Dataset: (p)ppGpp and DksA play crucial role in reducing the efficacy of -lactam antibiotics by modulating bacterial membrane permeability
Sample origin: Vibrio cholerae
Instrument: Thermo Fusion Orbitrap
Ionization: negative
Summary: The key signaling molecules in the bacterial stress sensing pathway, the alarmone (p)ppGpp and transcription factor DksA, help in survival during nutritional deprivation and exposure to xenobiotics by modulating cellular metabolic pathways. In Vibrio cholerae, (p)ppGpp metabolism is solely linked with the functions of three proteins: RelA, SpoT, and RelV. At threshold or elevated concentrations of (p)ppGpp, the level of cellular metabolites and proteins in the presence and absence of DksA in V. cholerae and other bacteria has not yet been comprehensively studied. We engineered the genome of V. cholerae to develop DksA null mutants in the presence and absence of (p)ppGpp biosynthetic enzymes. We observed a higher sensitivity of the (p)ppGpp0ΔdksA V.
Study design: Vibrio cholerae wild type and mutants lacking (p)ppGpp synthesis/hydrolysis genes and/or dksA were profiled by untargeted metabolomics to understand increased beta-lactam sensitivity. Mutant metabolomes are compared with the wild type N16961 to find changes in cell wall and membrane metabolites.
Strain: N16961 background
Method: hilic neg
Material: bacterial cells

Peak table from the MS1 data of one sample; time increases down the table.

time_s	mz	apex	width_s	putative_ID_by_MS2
886	116.9723	5.0e4	90
902	89.0242	6.8e4	37
902	108.9018	6.1e4	94
918	89.0242	6.2e4	23
957	121.0293	6.9e4	106
958	89.0242	6.4e4	67
981	108.9018	5.7e4	87
987	122.0246	7.2e4	245
1009	101.0242	6.0e4	106	C4H5O3-
1013	89.0242	6.3e4	18
1053	89.0242	6.6e4	44
1057	121.0293	6.4e4	76
1057	108.9018	6.0e4	56
1061	155.0016	1.2e5	620
1064	166.9836	1.1e5	607
1073	75.0086	6.6e4	233
1075	89.0242	6.3e4	21
1076	116.9723	5.1e4	25
1092	89.0242	6.2e4	16
1133	101.0242	7.0e4	134	C4H5O3-
1144	89.0242	6.8e4	67
1152	122.0246	6.8e4	62
1163	297.1531	2.7e5	9	C16H25O3S-
1163	134.8945	5.2e4	12
1165	311.1689	9.3e5	9	C17H27O3S-
1167	325.1845	7.8e5	9
1167	279.2331	9.8e4	9
1168	255.2331	1.0e6	11	C16H31O2-
1168	339.2001	1.8e5	9
1170	281.2488	1.8e5	11
1170	269.2488	5.0e4	11
1172	283.2644	9.0e5	14
1175	166.9836	1.4e5	143
1175	83.0249	5.8e4	28
1177	227.0049	1.1e5	642
1193	121.0293	6.4e4	20
1204	121.0293	6.2e4	14
1204	158.9700	5.0e4	90
1216	134.8945	8.0e4	73
1218	360.3121	5.3e4	9
1220	98.9667	5.4e4	193
1227	121.0293	6.3e4	21
1241	134.8945	6.5e4	59
1273	101.0606	6.3e4	66
1289	135.9208	6.5e4	74
1300	94.9249	5.0e4	64
1310	195.8108	7.5e4	64
1317	197.8079	9.8e4	48
1317	94.9249	5.5e4	19
1326	94.9249	5.5e4	11
1328	128.9594	5.7e4	41
1335	94.9249	6.0e4	14
